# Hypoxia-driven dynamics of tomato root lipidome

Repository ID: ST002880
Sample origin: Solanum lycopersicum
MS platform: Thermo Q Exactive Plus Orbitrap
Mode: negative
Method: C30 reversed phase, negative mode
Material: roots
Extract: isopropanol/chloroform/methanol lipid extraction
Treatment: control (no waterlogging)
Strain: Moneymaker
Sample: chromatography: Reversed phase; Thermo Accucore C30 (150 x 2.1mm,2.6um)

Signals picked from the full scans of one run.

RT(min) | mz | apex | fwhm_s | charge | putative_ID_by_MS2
1.14 | 309.1709 | 1.2e6 | 8 | 1 |
1.14 | 221.1542 | 9.7e5 | 8 | 1 |
1.14 | 393.1015 | 8.3e5 | 6 | 1 |
1.14 | 187.1332 | 8.2e5 | 11 | 1 |
1.14 | 681.2977 | 8.0e5 | 11 | 1 |
1.14 | 438.0988 | 7.1e5 | 11 | 1 |
1.14 | 220.1462 | 5.6e5 | 8 | - |
1.14 | 267.1603 | 4.7e5 | 10 | 1 |
1.17 | 265.1479 | 1.5e8 | 6 | 1 |
1.17 | 559.3309 | 5.0e6 | 6 | 1 |
1.17 | 239.1287 | 2.7e6 | 8 | 1 |
1.17 | 309.2073 | 9.5e5 | 8 | 1 |
1.17 | 363.1154 | 9.3e5 | 6 | - |
1.17 | 365.0731 | 8.7e5 | 6 | 1 |
1.17 | 297.1532 | 6.6e5 | 6 | - |
1.17 | 327.2178 | 5.2e5 | 6 | 1 |
1.20 | 118.9028 | 8.1e6 | 8 | 1 |
1.20 | 116.9057 | 7.9e6 | 8 | - |
1.20 | 277.1842 | 3.1e6 | 6 | 1 |
1.20 | 197.8072 | 2.3e6 | 8 | - |
1.20 | 195.8102 | 1.7e6 | 6 | - |
1.20 | 179.1069 | 1.2e6 | 10 | - |
1.20 | 199.8043 | 1.1e6 | 6 | - |
1.22 | 134.8934 | 4.3e6 | 10 | - |
1.22 | 136.8904 | 1.4e6 | 10 | - |
1.22 | 311.2230 | 1.0e6 | 10 | 1 |
1.22 | 163.8393 | 6.8e5 | 6 | - |
1.22 | 165.8364 | 6.0e5 | 6 | - |
1.22 | 319.8172 | 5.9e5 | 6 | - |
1.22 | 135.8936 | 5.3e5 | 10 | - |
1.22 | 321.8141 | 5.2e5 | 6 | - |
1.25 | 174.9552 | 7.9e5 | 107 | 1 |
1.36 | 134.8934 | 9.1e5 | 32 | - |
1.36 | 302.0464 | 5.3e5 | 18 | 1 |
1.38 | 113.9249 | 9.5e5 | 13 | - |
1.38 | 118.9228 | 5.6e5 | 18 | - |
1.41 | 257.0487 | 4.5e5 | 18 | - |
1.53 | 100.9322 | 4.6e6 | 8 | - |
1.53 | 142.9278 | 9.7e5 | 23 | 1 |
1.55 | 149.9357 | 7.4e5 | 41 | - |
1.59 | 118.9229 | 5.8e5 | 28 | - |
1.62 | 113.9249 | 1.1e6 | 20 | - |
1.62 | 117.9349 | 6.6e5 | 164 | - |
1.64 | 293.1794 | 1.3e7 | 8 | 1 |
1.64 | 100.9321 | 4.2e6 | 10 | - |
1.64 | 258.9007 | 2.3e6 | 272 | - |
1.64 | 200.8581 | 9.7e5 | 258 | - |
1.64 | 259.9006 | 5.2e5 | 131 | - |
1.68 | 291.2001 | 8.3e5 | 23 | - |
1.70 | 142.9278 | 1.0e6 | 11 | 1 |
1.70 | 101.9323 | 5.7e5 | 18 | - |
1.74 | 115.9193 | 2.1e7 | 251 | 1 |
1.74 | 144.9222 | 2.1e7 | 284 | - |
1.74 | 116.9271 | 9.8e6 | 128 | 1 |
1.74 | 116.9195 | 2.5e6 | 64 | 1 |
1.74 | 145.9224 | 2.4e6 | 284 | 1 |
1.74 | 133.9223 | 7.9e5 | 250 | - |
1.74 | 146.9206 | 5.5e5 | 245 | - |
1.74 | 114.9327 | 5.0e5 | 33 | - |
1.76 | 132.9222 | 6.9e6 | 223 | - |
1.84 | 142.9278 | 9.8e5 | 7 | - |
1.88 | 134.8935 | 5.9e5 | 5 | - |
1.88 | 101.9323 | 4.8e5 | 17 | - |
2.03 | 303.8984 | 1.4e6 | 200 | 1 |
2.03 | 199.8503 | 1.1e6 | 192 | 1 |
2.03 | 417.8757 | 7.0e5 | 61 | 1 |
2.05 | 564.3305 | 9.8e5 | 27 | 1 | LPC 18:2, C26H50NO7P [M+HCOO]-
2.05 | 145.9300 | 8.7e5 | 221 | - |
2.05 | 305.2156 | 5.2e5 | 26 | 1 |
2.08 | 212.9103 | 1.7e6 | 418 | - |
2.11 | 189.9203 | 2.2e6 | 273 | - |
2.11 | 476.2781 | 1.3e6 | 23 | 1 | LPE 18:2, C23H44NO7P [M-H]-
2.11 | 113.9248 | 8.2e5 | 21 | - |
2.11 | 149.9357 | 7.6e5 | 22 | 1 |
2.11 | 134.8933 | 5.4e5 | 5 | - |
2.11 | 117.9177 | 4.8e5 | 16 | - |
2.26 | 142.9278 | 8.1e5 | 14 | 1 |
2.28 | 116.9196 | 1.8e6 | 3 | - |
2.41 | 117.9177 | 4.7e5 | 32 | - |
2.45 | 193.9259 | 3.2e6 | 432 | - |
2.45 | 192.9281 | 2.2e6 | 392 | - |
2.45 | 194.9235 | 8.2e5 | 423 | - |
2.45 | 149.9357 | 7.9e5 | 32 | - |
2.52 | 113.9248 | 7.9e5 | 17 | - |
2.70 | 540.3306 | 1.2e6 | 26 | 1 |
2.78 | 113.9248 | 8.2e5 | 14 | - |
2.82 | 117.9273 | 9.0e5 | 232 | - |
2.85 | 452.2782 | 1.4e6 | 21 | 1 | LPE 16:0, C21H44NO7P [M-H]-
2.85 | 142.9278 | 8.7e5 | 13 | - |
2.85 | 113.9248 | 8.4e5 | 24 | - |
2.87 | 100.9321 | 3.4e6 | 39 | - |
2.87 | 101.9323 | 4.5e5 | 18 | - |
2.92 | 573.3901 | 1.6e6 | 27 | 1 |
2.99 | 118.9248 | 4.4e5 | 6 | - |
3.03 | 100.9321 | 3.0e6 | 24 | - |
3.04 | 142.9278 | 8.3e5 | 10 | - |
3.06 | 485.3377 | 3.0e6 | 22 | 1 |
3.12 | 321.2104 | 1.5e6 | 11 | - |
3.19 | 149.9357 | 7.3e5 | 28 | - |
3.20 | 118.9229 | 4.6e5 | 11 | - |
3.22 | 265.1809 | 7.1e5 | 16 | 1 | C16H25O3-
3.22 | 554.3461 | 5.8e5 | 14 | 1 |
3.23 | 219.1749 | 1.3e7 | 16 | 1 |
3.29 | 149.9357 | 7.0e5 | 10 | - |
3.39 | 116.9271 | 7.0e6 | 73 | 1 |
3.39 | 113.9249 | 6.7e5 | 18 | - |
3.53 | 100.9321 | 2.7e6 | 11 | - |
3.54 | 113.9249 | 6.5e5 | 4 | - |
3.59 | 142.9278 | 7.3e5 | 7 | - |
3.59 | 113.9248 | 7.1e5 | 10 | - |
3.61 | 134.8934 | 4.5e5 | 7 | - |
3.61 | 100.9321 | 2.9e6 | 7 | - |
3.65 | 149.9357 | 7.7e5 | 47 | - |
3.68 | 142.9278 | 7.1e5 | 7 | - |
3.69 | 118.9228 | 4.9e5 | 5 | - |
3.76 | 134.8936 | 4.5e5 | 4 | - |
3.81 | 142.9278 | 7.9e5 | 10 | 1 |
3.81 | 118.9229 | 5.0e5 | 9 | - |
3.92 | 142.9278 | 6.9e5 | 8 | - |
4.10 | 142.9278 | 7.4e5 | 13 | - |
4.10 | 113.9248 | 6.9e5 | 25 | - |
4.10 | 118.9228 | 4.8e5 | 11 | - |
4.11 | 134.8934 | 4.5e5 | 7 | - |
4.25 | 134.8934 | 4.6e5 | 7 | - |
4.26 | 142.9278 | 7.8e5 | 5 | - |
4.26 | 113.9248 | 6.7e5 | 8 | - |
4.26 | 149.9357 | 6.6e5 | 32 | - |
4.27 | 118.9230 | 4.6e5 | 7 | - |
4.33 | 118.9229 | 5.0e5 | 10 | - |
4.34 | 113.9248 | 7.3e5 | 9 | - |
4.39 | 113.9249 | 5.8e5 | 3 | - |
4.44 | 134.8934 | 4.8e5 | 13 | - |
4.57 | 117.9177 | 4.6e5 | 15 | - |
4.60 | 113.9249 | 7.1e5 | 10 | - |
4.60 | 134.8934 | 5.5e5 | 9 | - |
4.64 | 116.9271 | 7.1e6 | 75 | 1 |
4.64 | 100.9321 | 3.2e6 | 16 | - |
4.64 | 113.9248 | 7.7e5 | 8 | - |
4.65 | 142.9278 | 8.2e5 | 21 | - |
4.65 | 117.9349 | 6.9e5 | 15 | - |
4.69 | 134.8934 | 5.0e5 | 11 | - |
4.81 | 118.9228 | 4.8e5 | 13 | - |
4.85 | 117.9349 | 7.5e5 | 18 | - |
4.85 | 134.8934 | 5.5e5 | 6 | - |
4.85 | 117.9177 | 4.6e5 | 33 | - |
4.89 | 158.9744 | 1.2e7 | 13 | - |
4.93 | 132.9222 | 5.2e6 | 51 | - |
4.93 | 159.9745 | 1.6e6 | 24 | 1 |
4.93 | 113.9248 | 8.0e5 | 22 | - |
4.93 | 156.9799 | 7.0e5 | 23 | 1 |
4.93 | 134.8934 | 5.6e5 | 8 | - |
4.95 | 100.9321 | 3.2e6 | 18 | - |
4.95 | 149.9357 | 6.2e5 | 86 | - |
4.95 | 424.1560 | 5.0e5 | 20 | - |
4.95 | 226.9780 | 4.6e5 | 15 | 1 |
5.18 | 118.9228 | 5.5e5 | 13 | - |
5.20 | 100.9321 | 3.3e6 | 18 | - |
5.20 | 142.9278 | 8.5e5 | 25 | - |
5.20 | 134.8933 | 5.5e5 | 10 | - |
5.23 | 134.8934 | 5.4e5 | 12 | - |
5.24 | 113.9249 | 6.5e5 | 24 | - |
5.25 | 118.9229 | 5.0e5 | 3 | - |
5.42 | 100.9321 | 2.5e6 | 8 | - |
5.42 | 142.9278 | 6.4e5 | 51 | - |
5.55 | 134.8934 | 5.0e5 | 13 | - |
5.61 | 118.9228 | 4.8e5 | 5 | - |
5.78 | 134.8934 | 4.7e5 | 8 | - |
5.78 | 118.9229 | 4.5e5 | 14 | - |
5.82 | 134.8934 | 4.7e5 | 5 | - |
5.91 | 116.9271 | 6.2e6 | 24 | 1 |
5.91 | 132.9222 | 4.6e6 | 48 | 1 |
5.91 | 100.9321 | 2.7e6 | 34 | - |
5.91 | 113.9249 | 6.7e5 | 28 | - |
6.15 | 100.9321 | 2.3e6 | 10 | - |
6.15 | 400.1558 | 1.1e6 | 19 | 1 |
6.15 | 355.1583 | 7.3e5 | 19 | 1 |
6.15 | 149.9357 | 5.7e5 | 47 | - |
6.16 | 158.9744 | 1.3e7 | 24 | 1 |
6.16 | 156.9800 | 6.8e5 | 23 | 1 |
6.16 | 226.9780 | 6.2e5 | 23 | - |
6.17 | 159.9745 | 1.5e6 | 23 | 1 |
6.25 | 113.9248 | 5.7e5 | 11 | - |
6.26 | 116.9271 | 5.4e6 | 6 | - |
6.26 | 100.9321 | 2.5e6 | 9 | - |
6.28 | 117.9349 | 6.1e5 | 7 | - |
6.34 | 142.9278 | 5.7e5 | 21 | - |
6.37 | 117.9349 | 6.4e5 | 14 | - |
6.38 | 100.9322 | 2.4e6 | 7 | - |
6.38 | 113.9249 | 5.8e5 | 6 | - |
6.42 | 158.9744 | 7.8e6 | 9 | - |
6.44 | 426.1717 | 5.2e5 | 17 | 1 |
6.51 | 113.9248 | 5.7e5 | 9 | - |
6.58 | 134.8934 | 4.5e5 | 9 | - |
6.64 | 118.9229 | 5.3e5 | 13 | - |
6.64 | 113.9248 | 6.4e5 | 7 | - |
6.67 | 117.9349 | 6.3e5 | 11 | - |
6.68 | 134.8934 | 4.8e5 | 6 | - |
6.74 | 117.9349 | 6.3e5 | 4 | - |
6.75 | 118.9229 | 5.0e5 | 8 | - |
6.75 | 134.8934 | 4.9e5 | 6 | - |
